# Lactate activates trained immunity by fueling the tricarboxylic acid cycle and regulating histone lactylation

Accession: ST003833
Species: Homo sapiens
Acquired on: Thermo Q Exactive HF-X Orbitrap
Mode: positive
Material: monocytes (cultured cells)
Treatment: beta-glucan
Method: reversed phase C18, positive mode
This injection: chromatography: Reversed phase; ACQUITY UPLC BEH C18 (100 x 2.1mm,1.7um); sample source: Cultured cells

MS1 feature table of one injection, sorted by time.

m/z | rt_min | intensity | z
108.959 | 11.90 | 1.1e5 | -
89.073 | 11.90 | 1.1e5 | -
111.021 | 11.90 | 1.0e5 | -
129.052 | 11.90 | 8.2e4 | -
149.023 | 11.90 | 8.0e4 | -
106.943 | 11.90 | 7.2e4 | -
158.096 | 11.90 | 7.1e4 | 1
98.961 | 11.90 | 6.5e4 | -
84.081 | 11.90 | 6.3e4 | -
87.078 | 11.90 | 5.5e4 | -
100.076 | 11.90 | 5.3e4 | 1
86.060 | 11.90 | 5.2e4 | -
122.975 | 11.90 | 3.8e4 | -
144.102 | 11.90 | 3.7e4 | -
129.003 | 11.90 | 3.5e4 | -
117.959 | 11.90 | 3.2e4 | -
120.943 | 11.90 | 3.2e4 | -
114.091 | 11.90 | 3.2e4 | -
149.012 | 11.90 | 3.0e4 | -
108.081 | 11.90 | 2.9e4 | -
129.959 | 11.90 | 2.6e4 | -
145.047 | 11.90 | 2.5e4 | -
125.096 | 11.90 | 2.3e4 | -
87.095 | 11.90 | 2.1e4 | -
142.123 | 11.90 | 2.0e4 | -
111.055 | 11.90 | 1.9e4 | -
145.086 | 11.90 | 1.9e4 | -
96.044 | 11.90 | 1.9e4 | -
98.096 | 11.90 | 1.9e4 | -
100.112 | 11.90 | 1.9e4 | -
149.952 | 11.90 | 1.8e4 | -
128.107 | 11.90 | 1.8e4 | -
137.954 | 11.90 | 1.8e4 | -
93.057 | 11.90 | 1.6e4 | -
152.071 | 11.90 | 1.6e4 | -
122.081 | 11.90 | 1.5e4 | -
88.304 | 11.90 | 1.4e4 | -
126.091 | 11.90 | 1.3e4 | -
88.064 | 11.90 | 1.3e4 | -
86.993 | 11.90 | 1.3e4 | -
